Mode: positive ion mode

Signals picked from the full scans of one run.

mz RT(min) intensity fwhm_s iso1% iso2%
112.963 10.47 1.2e1 6 - -
516.333 10.48 3.6e1 6 - -
704.353 10.49 1.0e2 4 - -
1375.723 10.49 7.0e1 5 82 -
366.649 10.49 2.9e1 3 - -
627.253 10.49 2.1e1 6 - -
143.964 10.49 1.9e1 4 - -
141.967 10.49 5.9e1 6 - -
781.304 10.49 2.1e1 4 - -
336.261 10.50 4.4e1 4 - -
674.318 10.50 2.1e1 4 - -
709.434 10.50 1.8e1 4 - -
732.304 10.51 7.9e1 3 - -
734.294 10.52 2.0e1 6 - -
668.354 10.53 1.1e1 4 - -
661.354 10.53 1.0e1 4 - -
115.963 10.54 2.6e1 3 - -
100.508 10.55 2.8e1 8 - -
701.965 10.55 1.0e1 3 - -
113.968 10.57 6.0e1 10 - -
112.522 10.59 1.8e1 7 - -
127.973 10.59 6.1e0 3 - -
114.973 10.60 8.1e0 3 - -
703.805 10.60 7.1e0 4 - -
159.975 10.61 1.3e1 4 - -
492.281 10.62 4.7e1 6 - -
753.278 10.62 7.7e0 5 - -
126.964 10.62 7.1e0 4 - -
677.398 10.63 3.3e1 7 - -
154.990 10.63 2.1e1 7 - -
540.316 10.64 4.9e1 4 37 -
111.523 10.64 2.3e1 12 - -
702.396 10.64 2.1e1 6 - -
696.426 10.65 4.6e1 6 - -
617.284 10.65 4.1e1 4 - -
140.997 10.66 2.0e1 8 - -
678.399 10.66 1.7e1 6 - -
111.980 10.66 1.6e1 4 - -
497.317 10.67 6.1e1 10 - -
186.968 10.67 5.0e1 13 - -
115.968 10.67 2.8e1 4 - -
117.958 10.67 1.0e1 5 - -
261.228 10.68 9.6e1 8 - -
569.228 10.68 1.8e1 4 - -
309.217 10.68 1.4e1 4 - -
1044.514 10.68 7.1e0 4 - -
165.993 10.69 1.2e1 4 - -
269.169 10.71 9.7e0 4 - -
243.218 10.71 2.2e1 6 - -
659.365 10.72 4.6e1 4 - -
111.521 10.72 2.5e1 4 - -
1376.748 10.72 1.1e1 4 - -
1049.611 10.72 7.1e0 4 - -
366.159 10.74 4.3e1 6 - -
728.319 10.74 1.9e1 4 - -
593.271 10.74 1.8e1 6 - -
365.650 10.74 1.3e1 5 - -
468.312 10.74 1.2e1 7 - -
117.964 10.74 1.2e1 3 - -
130.973 10.76 3.1e1 4 - -
241.890 10.76 1.4e1 4 - -
243.224 10.76 3.0e1 5 - -
660.371 10.77 2.1e1 3 - -
169.983 10.79 1.1e1 4 - -
109.106 10.79 1.0e1 6 - -
417.233 10.79 8.1e0 6 - -
100.510 10.80 3.5e1 15 - -
140.991 10.80 1.9e1 6 - -
113.012 10.80 1.2e1 4 - -
478.305 10.80 1.2e1 4 - -
1048.613 10.80 1.0e1 7 - -
351.183 10.81 1.0e1 5 - -
477.293 10.83 6.6e1 6 - -
648.205 10.84 1.5e1 3 - -
144.982 10.84 8.1e0 5 - -
158.971 10.86 1.0e2 6 - -
139.998 10.86 3.9e1 3 - -
141.958 10.87 4.1e1 4 - -
143.965 10.87 3.2e1 4 - -
278.224 10.88 1.3e2 8 - -
141.002 10.88 1.9e1 4 - -
156.981 10.89 9.5e0 4 - -
282.901 10.89 4.1e0 5 - -
1034.573 10.90 7.1e0 5 - -
113.014 10.91 1.9e1 7 - -
154.992 10.92 2.4e1 8 - -
278.230 10.92 1.0e2 7 - -
111.522 10.92 2.4e1 7 - -
355.286 10.92 1.5e1 4 - -
117.959 10.92 1.4e1 7 - -
649.240 10.92 1.2e1 5 - -
520.283 10.93 4.5e1 5 - -
114.077 10.94 9.1e0 5 - -
117.964 10.95 1.5e1 3 - -
112.523 10.96 1.9e1 6 - -
1046.535 10.96 1.4e1 4 - -
172.979 10.96 5.1e0 4 - -
113.966 10.97 6.6e1 20 - -
142.997 10.97 8.5e0 6 - -
318.235 10.97 7.1e0 6 - -
959.608 10.97 3.0e0 3 - -
158.971 10.98 9.8e1 3 - -
156.995 10.98 1.1e1 4 - -
153.994 10.98 7.1e0 7 - -
110.022 10.99 3.9e1 3 - -
130.972 10.99 3.4e1 15 - -
351.158 11.02 2.7e1 4 - -
111.519 11.02 2.6e1 6 - -
480.318 11.03 2.8e1 3 - -
117.966 11.03 1.3e1 5 - -
110.018 11.04 3.2e1 8 - -
620.350 11.04 7.1e0 5 - -
158.967 11.05 9.4e1 38 - -
112.515 11.05 1.5e1 9 - -
1048.651 11.05 4.1e0 6 - -
137.972 11.06 9.1e0 4 - -
142.972 11.07 9.1e0 5 - -
186.968 11.09 3.5e1 5 - -
701.391 11.09 4.6e1 5 - -
155.002 11.09 1.9e1 5 - -
165.993 11.10 1.2e1 3 - -
112.960 11.11 1.0e1 4 - -
559.190 11.12 3.9e1 4 - -
145.960 11.13 1.6e1 5 - -
149.047 11.13 8.9e0 5 - -
624.265 11.13 7.1e0 5 - -
278.226 11.14 1.0e2 7 - -
110.023 11.14 3.9e1 6 - -
982.570 11.14 2.9e1 3 - -
335.139 11.14 1.6e1 3 - -
330.123 11.14 8.7e0 4 - -
114.013 11.14 8.1e0 7 - -
469.236 11.14 6.2e1 4 - -
573.236 11.14 1.1e1 3 - -
500.291 11.15 3.7e1 4 - -
574.244 11.15 1.2e1 6 - -
470.141 11.15 8.1e0 4 - -
568.237 11.16 2.2e1 2 - -
164.000 11.16 6.1e0 4 - -
337.284 11.17 8.9e1 6 - -
172.989 11.17 6.1e0 2 - -
1009.506 11.18 2.2e1 8 - -
467.135 11.19 2.4e1 8 - -
112.518 11.19 1.5e1 5 - -
532.349 11.20 6.1e1 5 - -
141.000 11.20 1.7e1 6 - -
658.104 11.20 7.1e0 5 - -
413.217 11.20 1.7e1 6 - -
111.523 11.21 2.7e1 9 - -
186.966 11.22 3.7e1 4 - -
300.987 11.22 1.9e1 4 - -
153.990 11.22 1.1e1 2 - -
334.255 11.23 1.3e2 7 - -
281.096 11.23 1.3e1 5 - -
114.075 11.23 1.1e1 4 - -
158.970 11.24 7.2e1 11 - -
184.999 11.24 2.4e1 5 - -
498.311 11.24 2.4e1 4 - -
471.250 11.24 2.4e1 4 - -
533.363 11.24 1.7e1 3 - -
243.885 11.24 1.0e1 3 - -
112.962 11.25 1.3e1 5 - -
101.074 11.25 1.4e1 9 - -
550.235 11.26 8.1e0 5 - -
701.387 11.27 8.0e1 8 - -
499.335 11.27 2.7e1 4 - -
558.179 11.29 4.8e1 5 - -
100.512 11.30 3.1e1 12 - -
620.293 11.30 2.0e1 5 - -
497.311 11.31 7.6e1 4 - -
139.990 11.31 4.3e1 4 - -
143.972 11.31 2.7e1 5 - -
1024.599 11.31 2.1e1 5 - -
563.172 11.31 1.4e1 4 - -
488.255 11.32 3.1e1 3 - -
315.198 11.32 1.5e1 4 - -
159.975 11.32 1.3e1 7 - -
546.358 11.34 5.8e1 6 - -
357.262 11.34 1.4e1 5 - -
500.291 11.35 6.5e1 11 - -
110.018 11.35 3.6e1 7 - -
240.096 11.35 1.7e1 3 - -
113.014 11.35 1.3e1 8 - -
452.245 11.36 7.9e1 8 - -
633.215 11.36 6.4e1 10 - -
288.632 11.36 2.1e1 7 - -
498.348 11.36 1.8e1 3 - -
534.196 11.36 1.6e1 5 - -
635.211 11.36 7.7e1 7 47 -
115.973 11.36 2.1e1 4 - -
241.896 11.37 1.5e1 5 - -
112.016 11.38 8.4e1 5 - -
110.021 11.38 3.7e1 19 - -
984.616 11.38 1.5e1 5 - -
601.270 11.39 6.8e1 5 - -
1009.525 11.39 2.8e1 4 - -
552.750 11.39 9.7e0 5 - -
240.106 11.40 2.9e1 5 - -
140.994 11.40 2.2e1 4 - -
1047.548 11.40 1.6e1 4 - -
